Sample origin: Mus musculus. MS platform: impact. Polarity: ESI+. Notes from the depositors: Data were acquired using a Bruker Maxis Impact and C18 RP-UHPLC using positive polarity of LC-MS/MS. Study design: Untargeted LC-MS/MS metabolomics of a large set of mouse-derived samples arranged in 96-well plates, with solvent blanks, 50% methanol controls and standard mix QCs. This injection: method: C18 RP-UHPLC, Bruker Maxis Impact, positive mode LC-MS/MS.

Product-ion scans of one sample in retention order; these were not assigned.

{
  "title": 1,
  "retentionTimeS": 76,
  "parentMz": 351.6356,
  "moz": [136.0758, 137.0782, 86.0961, 119.0488, 325.0836, 260.0582, 249.1606, 91.0549, 242.0451, 189.1239, 299.0697],
  "rel_int": [10000, 1152, 1093, 759, 746, 625, 420, 410, 382, 312, 304]
}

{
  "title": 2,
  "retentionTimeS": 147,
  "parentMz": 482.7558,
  "moz": [244.1307, 147.0771, 280.1672, 136.0771, 227.1046, 130.0496, 237.1234, 233.1296, 245.1345, 70.0666, 181.0981, 377.2193, 153.1024, 407.2296],
  "rel_int": [10000, 4792, 1788, 1771, 1630, 1597, 1432, 1384, 1367, 1260, 1155, 1140, 1006, 986]
}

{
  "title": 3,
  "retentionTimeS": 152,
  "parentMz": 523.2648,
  "moz": [217.1191, 129.1031, 136.0769, 132.0761, 279.1363, 218.1219, 243.1090, 70.0666, 173.1288, 358.1362, 226.0827, 327.1586, 244.1288, 181.0616],
  "rel_int": [10000, 2040, 1440, 1436, 1343, 1266, 1057, 1036, 977, 873, 831, 779, 629, 615]
}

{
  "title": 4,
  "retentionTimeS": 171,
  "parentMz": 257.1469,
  "moz": [110.0722, 120.0816, 86.0977, 235.1218, 70.0666, 166.0621, 111.0748, 178.1342, 93.0458, 83.0622, 103.0555, 234.1264, 190.1356],
  "rel_int": [10000, 2769, 1440, 923, 884, 633, 612, 578, 540, 513, 472, 398, 329]
}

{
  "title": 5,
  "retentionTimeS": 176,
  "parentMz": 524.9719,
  "moz": [372.2279, 173.1303, 129.1031, 226.1206, 251.1419, 258.1477, 373.2315, 413.2441, 86.0978, 198.1259, 337.1899, 279.1361, 169.1364, 244.1317],
  "rel_int": [10000, 9150, 5220, 4990, 2932, 2607, 2517, 2473, 2450, 2395, 2249, 2233, 2202, 2056]
}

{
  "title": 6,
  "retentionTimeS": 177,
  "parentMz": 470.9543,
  "moz": [173.1301, 372.2281, 129.1035, 226.1210, 258.1473, 216.1362, 216.1007, 86.0976, 198.1256, 257.1632, 201.1248, 373.2308, 169.1355, 337.1916],
  "rel_int": [10000, 6777, 4878, 3394, 2720, 2664, 2408, 2378, 2155, 1907, 1510, 1477, 1453, 1401]
}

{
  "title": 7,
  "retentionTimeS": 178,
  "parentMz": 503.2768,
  "moz": [243.1365, 215.1411, 197.1304, 132.1030, 86.0979, 231.0997, 102.0564, 244.1399, 259.0954, 372.1813, 241.0854, 261.1472, 216.1443, 213.0896],
  "rel_int": [10000, 5952, 3013, 2659, 2617, 1442, 1407, 1337, 1209, 1047, 839, 785, 743, 628]
}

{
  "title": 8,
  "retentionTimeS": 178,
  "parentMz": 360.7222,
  "moz": [129.1034, 230.1525, 329.2217, 136.0772, 256.1680, 279.1370, 70.0670, 84.0824, 311.2110, 210.1623, 254.1517, 165.0557, 212.1417, 270.1843],
  "rel_int": [10000, 3750, 3218, 2491, 2124, 1758, 1591, 1580, 1433, 1133, 1109, 1000, 951, 812]
}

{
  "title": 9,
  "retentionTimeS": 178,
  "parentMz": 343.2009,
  "moz": [159.0930, 129.1038, 130.0660, 244.1674, 256.1467, 84.0831, 86.0979, 130.0885, 147.1137, 70.0671, 181.0985, 170.0612, 236.1428, 84.0465],
  "rel_int": [10000, 8857, 7095, 7007, 5703, 5308, 4592, 4380, 4080, 3083, 3040, 2869, 2612, 2556]
}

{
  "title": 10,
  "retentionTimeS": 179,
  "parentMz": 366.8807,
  "moz": [129.1035, 256.1475, 159.0933, 284.1425, 84.0823, 244.1681, 125.0722, 355.2025, 127.0878, 272.1793, 130.0665, 147.1143, 70.0670, 354.2184],
  "rel_int": [10000, 5396, 5161, 5127, 3647, 3196, 2969, 2520, 2179, 2010, 1829, 1820, 1469, 1385]
}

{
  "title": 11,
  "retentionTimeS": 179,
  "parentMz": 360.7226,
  "moz": [129.1035, 230.1522, 136.0771, 329.2220, 256.1684, 84.0823, 70.0673, 279.1371, 311.2117, 86.0982, 254.1527, 210.1629, 165.0566, 212.1405],
  "rel_int": [10000, 3259, 2473, 2408, 1986, 1820, 1658, 1583, 1289, 1283, 1102, 960, 944, 922]
}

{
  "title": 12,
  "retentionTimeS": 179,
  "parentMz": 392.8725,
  "moz": [110.0725, 129.1035, 226.1579, 310.1801, 84.0823, 136.0776, 377.1978, 120.0818, 266.1640, 70.0669, 217.1359, 155.0936, 226.1323, 165.0565],
  "rel_int": [10000, 7725, 2739, 2443, 1974, 1938, 1768, 1637, 1622, 1616, 1255, 988, 858, 803]
}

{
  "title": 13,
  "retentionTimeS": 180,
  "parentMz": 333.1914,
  "moz": [110.0726, 129.1035, 176.1203, 263.1420, 86.0980, 120.0822, 84.0824, 226.1212, 70.0672, 181.0627, 84.0457, 198.0899, 226.0850, 166.0630],
  "rel_int": [10000, 6523, 3792, 3120, 2603, 2166, 2007, 1984, 1892, 1619, 1538, 1512, 1139, 1126]
}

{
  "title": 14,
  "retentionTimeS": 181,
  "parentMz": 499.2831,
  "moz": [263.1421, 110.0725, 129.1036, 86.0979, 131.1192, 244.1315, 494.2771, 466.2833, 264.1455, 400.2021, 382.1919, 226.1212, 235.1214, 434.2296],
  "rel_int": [10000, 5361, 4294, 3374, 3135, 2277, 1963, 1935, 1875, 1771, 1693, 1685, 1506, 1396]
}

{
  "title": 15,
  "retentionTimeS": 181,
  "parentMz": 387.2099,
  "moz": [110.0726, 263.1424, 176.1202, 129.1036, 120.0823, 194.1199, 164.1088, 209.1306, 230.1411, 86.0980, 84.0825, 70.0668, 166.0625, 251.1533],
  "rel_int": [10000, 5269, 3831, 3572, 3032, 2852, 2795, 2356, 2246, 2122, 1938, 1929, 1759, 1193]
}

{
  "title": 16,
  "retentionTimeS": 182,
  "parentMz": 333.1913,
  "moz": [110.0725, 129.1037, 176.1199, 263.1421, 86.0980, 84.0824, 120.0817, 226.1208, 70.0667, 84.0458, 181.0623, 198.0895, 226.0847, 166.0628],
  "rel_int": [10000, 6675, 3669, 2756, 2717, 2001, 1920, 1775, 1720, 1598, 1436, 1410, 1223, 1097]
}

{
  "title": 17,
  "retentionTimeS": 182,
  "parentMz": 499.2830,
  "moz": [263.1420, 110.0728, 129.1032, 86.0980, 131.1196, 244.1326, 226.1213, 494.2788, 264.1451, 382.1913, 70.0667, 235.1217, 339.2065, 466.2812],
  "rel_int": [10000, 5596, 5112, 4114, 3259, 2581, 2313, 2207, 1940, 1816, 1777, 1670, 1656, 1562]
}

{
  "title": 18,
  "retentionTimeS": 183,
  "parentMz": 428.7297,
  "moz": [284.1270, 157.0983, 227.1056, 155.0833, 186.1257, 199.1098, 185.0948, 324.1602, 70.0672, 127.0870, 411.1924, 141.1038, 148.0614, 397.2102],
  "rel_int": [10000, 8628, 6470, 6196, 4856, 4512, 4321, 3052, 2952, 2649, 2334, 2201, 2094, 2059]
}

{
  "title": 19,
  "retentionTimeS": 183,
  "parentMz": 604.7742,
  "moz": [129.1036, 244.0958, 133.0615, 200.1409, 226.1582, 228.1374, 315.1330, 284.1269, 136.0772, 203.0858, 447.1612, 376.1224, 86.0984, 233.1295],
  "rel_int": [10000, 8940, 8076, 4099, 4060, 4019, 3862, 3625, 3237, 2891, 2717, 2499, 2406, 2349]
}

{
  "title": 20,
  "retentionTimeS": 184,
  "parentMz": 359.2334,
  "moz": [200.1415, 155.1193, 141.1037, 86.0978, 183.1149, 132.1034, 138.0926, 166.0882, 110.0254, 113.1088, 201.1441, 325.1791, 171.1142, 120.0817],
  "rel_int": [10000, 8164, 5952, 5508, 4795, 2109, 1951, 1736, 1024, 997, 922, 909, 865, 823]
}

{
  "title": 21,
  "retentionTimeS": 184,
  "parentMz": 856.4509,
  "moz": [643.3369, 397.2128, 284.1271, 644.3394, 856.4500, 496.2822, 369.2175, 610.3267, 398.2163, 709.3959, 645.3413, 186.1261, 497.2846, 285.1300],
  "rel_int": [10000, 4468, 4233, 3608, 3499, 2250, 1534, 1282, 959, 836, 768, 688, 665, 619]
}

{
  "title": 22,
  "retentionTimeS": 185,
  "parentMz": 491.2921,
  "moz": [263.1421, 264.1454, 201.1256, 70.0668, 166.0882, 229.1207, 279.1375, 187.1097, 181.0989, 209.0945, 102.0562, 120.0818, 199.1100, 227.1042],
  "rel_int": [10000, 1819, 1562, 1007, 781, 622, 579, 543, 519, 517, 498, 388, 371, 334]
}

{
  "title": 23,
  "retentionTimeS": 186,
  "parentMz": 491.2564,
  "moz": [263.1420, 201.1257, 264.1450, 227.1053, 199.1097, 70.0671, 166.0879, 229.1210, 187.1095, 181.0992, 209.0940, 102.0569, 120.0815, 326.1767],
  "rel_int": [10000, 2299, 1796, 1742, 1448, 1164, 944, 826, 724, 638, 531, 516, 426, 336]
}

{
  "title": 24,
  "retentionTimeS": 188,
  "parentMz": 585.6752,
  "moz": [169.1356, 226.1219, 383.2084, 263.1787, 400.2358, 216.1260, 311.2001, 129.1044, 185.1673, 197.1314, 212.1319, 291.1741, 244.1329, 198.1219],
  "rel_int": [10000, 9277, 7681, 7192, 7168, 6113, 5640, 5083, 5000, 4897, 4890, 4695, 4448, 4380]
}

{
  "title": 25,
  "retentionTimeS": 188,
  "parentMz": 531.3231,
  "moz": [169.1357, 226.1216, 185.1675, 400.2361, 383.2090, 198.1271, 425.2564, 197.1310, 175.1211, 354.2188, 115.0884, 129.1035, 70.0671, 86.0982],
  "rel_int": [10000, 9038, 7939, 7148, 7124, 3894, 3818, 3215, 3188, 3159, 2983, 2910, 2632, 2479]
}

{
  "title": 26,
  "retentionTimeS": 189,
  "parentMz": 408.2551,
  "moz": [86.0980, 199.1829, 182.0832, 136.0776, 295.1686, 165.0570, 227.1788, 200.1866, 87.1015, 296.1745, 123.0462],
  "rel_int": [10000, 6797, 2278, 2216, 1648, 1394, 903, 815, 519, 378, 334]
}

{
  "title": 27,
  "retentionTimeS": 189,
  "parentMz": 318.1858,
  "moz": [188.0730, 159.0941, 146.0618, 144.0827, 132.0820, 86.0987, 130.0672, 170.0621, 189.0770, 205.1005, 160.0977, 118.0658, 129.1046, 120.0828],
  "rel_int": [10000, 5581, 3970, 2905, 2561, 1833, 1362, 1289, 1212, 967, 750, 526, 512, 468]
}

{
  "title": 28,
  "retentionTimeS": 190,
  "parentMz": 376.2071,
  "moz": [110.0728, 129.1038, 263.1424, 84.0462, 197.1306, 86.0981, 176.1205, 120.0825, 226.1220, 84.0826, 70.0669, 166.0635, 235.1226, 251.1538],
  "rel_int": [10000, 7329, 5420, 4468, 3789, 3657, 2788, 2537, 2278, 1879, 1749, 1416, 1276, 1240]
}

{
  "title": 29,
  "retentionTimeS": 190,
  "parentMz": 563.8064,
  "moz": [263.1426, 215.1421, 197.1315, 129.1039, 110.0727, 563.8061, 264.1455, 86.0985, 400.2049, 382.1936, 244.1330, 554.8007, 101.0724, 494.2790],
  "rel_int": [10000, 6973, 2773, 2673, 2598, 1816, 1775, 1479, 1456, 1393, 1323, 1204, 1199, 1157]
}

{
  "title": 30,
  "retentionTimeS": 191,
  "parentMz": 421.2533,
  "moz": [110.0726, 231.1272, 86.0981, 266.1283, 226.1227, 132.1034, 115.0875, 155.0945, 325.2159, 84.0461, 323.1506, 129.1041, 408.2417, 102.0571],
  "rel_int": [10000, 8408, 6978, 6655, 6372, 5151, 5024, 4958, 4348, 4207, 4033, 3762, 3359, 3354]
}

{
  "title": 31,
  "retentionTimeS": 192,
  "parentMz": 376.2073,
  "moz": [129.1043, 110.0727, 120.0821, 84.0464, 263.1429, 86.0983, 197.1311, 176.1194, 84.0831, 70.0669, 116.0728, 226.1219, 166.0625, 244.1329],
  "rel_int": [10000, 9390, 7207, 4836, 4771, 4563, 4482, 3132, 3069, 2720, 2330, 1716, 1633, 1481]
}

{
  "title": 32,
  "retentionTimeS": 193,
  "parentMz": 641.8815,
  "moz": [244.1327, 147.0784, 173.1308, 245.1357, 201.1262, 227.1055, 216.1012, 130.0517, 216.1372, 503.2537],
  "rel_int": [10000, 2312, 1451, 1326, 764, 656, 469, 419, 382, 341]
}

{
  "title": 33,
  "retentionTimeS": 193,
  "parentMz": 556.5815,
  "moz": [173.1305, 226.1216, 400.2364, 129.1037, 383.2096, 201.1264, 198.1269, 216.1013, 86.0980, 216.1377, 169.1352, 354.2182, 425.2568, 175.1215],
  "rel_int": [10000, 4863, 4685, 3989, 3955, 2800, 2438, 2273, 2180, 2018, 1936, 1847, 1825, 1799]
}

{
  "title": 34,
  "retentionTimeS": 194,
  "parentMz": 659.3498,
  "moz": [245.1173, 217.1368, 489.2418, 246.1205, 268.1693, 392.1873, 490.2433, 387.2451, 70.0676, 171.1149, 218.1393, 560.2816, 415.2398, 429.2673],
  "rel_int": [10000, 2234, 1716, 1129, 1030, 658, 528, 410, 373, 365, 352, 341, 337, 311]
}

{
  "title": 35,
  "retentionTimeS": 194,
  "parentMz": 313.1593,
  "moz": [120.0829, 185.0945, 157.0986, 129.1031, 103.0557, 86.0984, 139.0531, 238.1228, 297.1593, 121.0864, 110.0711, 252.1726, 84.0820, 84.0472],
  "rel_int": [10000, 2844, 2678, 1219, 1008, 990, 872, 853, 824, 687, 668, 665, 657, 650]
}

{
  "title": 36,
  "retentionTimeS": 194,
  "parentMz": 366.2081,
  "moz": [166.0887, 120.0825, 86.0984, 253.1236, 173.1310, 207.1139, 167.0911, 129.1054, 136.0793, 116.0711, 128.1091, 110.0735, 121.0865, 131.0882],
  "rel_int": [10000, 8774, 4834, 3611, 3486, 2396, 1055, 988, 814, 778, 640, 573, 573, 553]
}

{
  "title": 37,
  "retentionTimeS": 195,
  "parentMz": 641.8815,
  "moz": [244.1327, 147.0783, 173.1310, 245.1358, 201.1260, 227.1064, 216.1014, 130.0514, 216.1366, 129.1036, 503.2544, 70.0667],
  "rel_int": [10000, 2385, 1481, 1185, 793, 717, 549, 438, 433, 364, 338, 333]
}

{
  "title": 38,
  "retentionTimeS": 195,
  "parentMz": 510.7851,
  "moz": [436.2371, 266.1283, 323.1512, 408.2411, 437.2390, 110.0729, 226.1219, 155.0950, 355.1666, 305.1396, 249.1017, 115.0883, 102.0570, 409.2452],
  "rel_int": [10000, 3757, 3518, 3213, 2612, 2505, 1971, 1736, 1310, 1053, 939, 938, 861, 805]
}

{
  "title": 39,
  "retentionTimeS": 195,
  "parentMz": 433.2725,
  "moz": [173.1310, 86.0985, 233.1519, 201.1260, 132.1045, 174.1339, 226.1226, 187.1475, 143.1199, 243.1380, 197.1324, 215.1414, 120.0810, 302.1765],
  "rel_int": [10000, 2449, 2079, 2064, 1483, 1102, 1038, 1013, 999, 949, 711, 660, 643, 630]
}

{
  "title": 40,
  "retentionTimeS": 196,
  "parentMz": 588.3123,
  "moz": [263.1432, 169.1361, 197.1315, 326.1765, 166.0887, 209.0952, 588.3122, 181.1000, 264.1464, 70.0673, 374.1773, 327.1792, 170.1393, 392.1881],
  "rel_int": [10000, 9126, 7207, 5806, 2920, 2354, 2317, 1768, 1710, 1125, 1097, 1086, 1010, 993]
}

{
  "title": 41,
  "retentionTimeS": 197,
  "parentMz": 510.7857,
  "moz": [436.2371, 266.1287, 323.1523, 408.2414, 110.0730, 437.2403, 226.1218, 155.0949, 355.1671, 305.1403, 249.1018, 115.0885, 102.0563, 132.1046],
  "rel_int": [10000, 4153, 3596, 3250, 2949, 2468, 1949, 1774, 1371, 1300, 1243, 1130, 889, 829]
}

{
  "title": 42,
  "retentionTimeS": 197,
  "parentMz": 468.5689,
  "moz": [263.1432, 217.0852, 110.0728, 181.0637, 86.0992, 84.0470, 192.1056, 102.0569, 199.0735, 264.1476, 157.0632, 245.0809, 70.0667, 225.1275],
  "rel_int": [10000, 5454, 5420, 2603, 1990, 1730, 1719, 1625, 1521, 1214, 1207, 1175, 1163, 1076]
}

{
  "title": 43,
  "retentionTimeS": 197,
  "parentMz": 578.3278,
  "moz": [244.1332, 147.0783, 245.1356, 201.1268, 219.1161, 191.1208, 120.0824, 173.1313, 227.1061, 300.1974, 136.0781, 279.1378, 357.2182, 86.0979],
  "rel_int": [10000, 2791, 1705, 1702, 1553, 1254, 1084, 961, 788, 693, 613, 542, 474, 438]
}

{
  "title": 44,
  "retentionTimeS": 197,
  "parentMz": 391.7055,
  "moz": [129.1043, 120.0825, 226.1587, 217.1377, 136.0774, 310.1819, 104.0540, 70.0670, 175.0906, 130.0676, 84.0832, 245.1328, 234.1278, 293.1533],
  "rel_int": [10000, 8237, 5942, 3457, 3286, 2498, 2345, 2120, 1849, 1793, 1608, 1252, 1131, 1000]
}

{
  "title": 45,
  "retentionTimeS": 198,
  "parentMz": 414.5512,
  "moz": [263.1433, 110.0732, 129.1041, 217.0851, 181.0634, 86.0985, 136.0414, 176.1212, 84.0463, 139.0519, 226.1225, 102.0568, 199.0747, 166.0641],
  "rel_int": [10000, 9805, 6826, 4639, 3721, 3416, 2568, 2563, 2476, 2333, 2324, 2211, 1938, 1934]
}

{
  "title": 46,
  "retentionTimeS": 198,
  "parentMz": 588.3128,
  "moz": [263.1432, 169.1359, 197.1317, 326.1762, 166.0887, 209.0954, 588.3128, 181.1000, 264.1471, 170.1390, 70.0670, 120.0822, 327.1791, 392.1883],
  "rel_int": [10000, 9219, 6782, 5127, 2722, 2344, 1945, 1796, 1487, 1151, 1088, 1007, 966, 944]
}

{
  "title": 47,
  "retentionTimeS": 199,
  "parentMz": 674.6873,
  "moz": [263.1425, 243.1382, 129.1042, 132.1032, 86.0984, 110.0736, 229.1054, 201.1103, 437.2232, 197.1324, 342.1895, 244.1347, 243.1145, 508.2607],
  "rel_int": [10000, 9663, 7153, 5786, 5405, 5361, 5063, 3953, 3850, 3728, 3508, 3457, 3403, 3171]
}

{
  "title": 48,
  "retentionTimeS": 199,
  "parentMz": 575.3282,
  "moz": [244.1326, 147.0792, 219.1173, 120.0826, 263.1429, 191.1208, 245.1348, 201.1252, 86.0984, 110.0745, 183.1511, 129.1031, 227.1055, 441.2606],
  "rel_int": [10000, 2625, 2123, 1840, 1798, 1224, 1202, 967, 886, 844, 722, 696, 667, 667]
}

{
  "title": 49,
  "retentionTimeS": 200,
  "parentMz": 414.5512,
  "moz": [110.0731, 263.1432, 129.1042, 217.0850, 86.0981, 181.0631, 84.0463, 176.1211, 136.0415, 226.1225, 88.0412, 102.0567, 70.0672, 235.1214],
  "rel_int": [10000, 9062, 7388, 4028, 3853, 3774, 3274, 2651, 2544, 2505, 2239, 2134, 2053, 2040]
}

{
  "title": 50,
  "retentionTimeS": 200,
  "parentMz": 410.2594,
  "moz": [136.0778, 129.1041, 230.1538, 329.2242, 110.0730, 86.0987, 70.0670, 256.1694, 84.0832, 254.1529, 233.1317, 263.1442, 311.2102, 369.2553],
  "rel_int": [10000, 6787, 3870, 2286, 2220, 1831, 1725, 1653, 1610, 1566, 1511, 1508, 1422, 1350]
}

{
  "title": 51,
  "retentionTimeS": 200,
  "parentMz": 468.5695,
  "moz": [263.1436, 110.0725, 295.0979, 129.1040, 136.0776, 323.0922, 86.0983, 217.0862, 325.1080, 120.0826, 166.0584, 84.0465, 84.0828, 251.1554],
  "rel_int": [10000, 8730, 6846, 5220, 4949, 4719, 3206, 2703, 2405, 2095, 1914, 1857, 1843, 1726]
}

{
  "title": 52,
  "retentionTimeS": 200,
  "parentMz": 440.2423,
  "moz": [169.1359, 263.1435, 129.1036, 326.1775, 197.1313, 136.0777, 229.1568, 70.0675, 120.0836, 326.2092, 247.1503, 166.0892, 181.0999, 84.0831],
  "rel_int": [10000, 9932, 8818, 6831, 6079, 4800, 4182, 4131, 3594, 2974, 2264, 1873, 1866, 1809]
}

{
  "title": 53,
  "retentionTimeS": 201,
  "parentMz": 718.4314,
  "moz": [244.1334, 169.1359, 524.3275, 185.1676, 197.1305, 514.2921, 612.3536, 213.1637, 147.0780, 245.1352, 504.2529, 354.2195, 226.1227, 425.2592],
  "rel_int": [10000, 3188, 2020, 1814, 1422, 1384, 1378, 1367, 1353, 1344, 1290, 1228, 1157, 1102]
}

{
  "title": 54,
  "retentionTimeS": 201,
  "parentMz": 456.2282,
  "moz": [129.1042, 167.0839, 185.0950, 226.1586, 407.2346, 217.1371, 233.0988, 310.1813, 187.1467, 70.0674, 136.0777, 245.1313, 104.0548, 120.0825],
  "rel_int": [10000, 8174, 6895, 6885, 5210, 4187, 4128, 4043, 2080, 1497, 1394, 1331, 1317, 1265]
}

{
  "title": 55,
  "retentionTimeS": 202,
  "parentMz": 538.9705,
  "moz": [264.1271, 129.1035, 169.1365, 454.2417, 494.7697, 86.0980, 230.1425, 502.2607, 213.1264, 116.0725, 530.7631, 185.1674, 197.1303, 216.1288],
  "rel_int": [10000, 9937, 8467, 7017, 6035, 6001, 5254, 5156, 4878, 4863, 4856, 4771, 4531, 4353]
}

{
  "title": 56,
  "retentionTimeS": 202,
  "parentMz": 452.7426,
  "moz": [187.1465, 129.1039, 167.0841, 185.0948, 226.1573, 217.0860, 215.1413, 217.1364, 310.1796, 407.2369, 233.0987, 102.0568, 187.1103, 120.0826],
  "rel_int": [10000, 6011, 4866, 3628, 3591, 2742, 2588, 2455, 2450, 2152, 2100, 1786, 1702, 1475]
}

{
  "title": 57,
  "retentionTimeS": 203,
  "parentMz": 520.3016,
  "moz": [158.0944, 186.0905, 312.1967, 169.1357, 197.1305, 211.1481, 183.1524, 285.1600, 133.0622, 199.1107, 181.0991, 86.0985, 141.0677, 226.1222],
  "rel_int": [10000, 9194, 7773, 7764, 6514, 5879, 5869, 5137, 4731, 3591, 3320, 3096, 2920, 2717]
}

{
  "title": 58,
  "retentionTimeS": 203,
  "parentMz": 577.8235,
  "moz": [136.0779, 185.1677, 132.1041, 189.1255, 86.0981, 143.1202, 456.2997, 227.1178, 263.1406, 213.1618, 221.0944, 456.1722, 137.0820, 129.1043],
  "rel_int": [10000, 4651, 3911, 3894, 3599, 3167, 2759, 2124, 1600, 1311, 1260, 1150, 1127, 1059]
}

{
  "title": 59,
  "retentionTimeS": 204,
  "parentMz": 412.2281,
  "moz": [120.0830, 227.1067, 129.1058, 204.1374, 201.1275, 199.1131, 351.2101, 130.0881, 147.1151, 84.0826, 110.0730, 86.0982, 326.1725, 186.1273],
  "rel_int": [10000, 3611, 2177, 2119, 1689, 1572, 1552, 1207, 1104, 901, 852, 841, 806, 767]
}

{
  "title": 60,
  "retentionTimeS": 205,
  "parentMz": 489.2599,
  "moz": [403.1834, 272.1396, 120.0828, 166.0889, 263.1432, 129.1045, 315.1826, 375.1885, 389.2249, 70.0677, 226.1587, 169.1364, 116.0726, 404.1872],
  "rel_int": [10000, 8818, 7915, 6855, 6587, 5293, 4417, 4331, 3530, 3325, 3101, 2700, 2678, 2305]
}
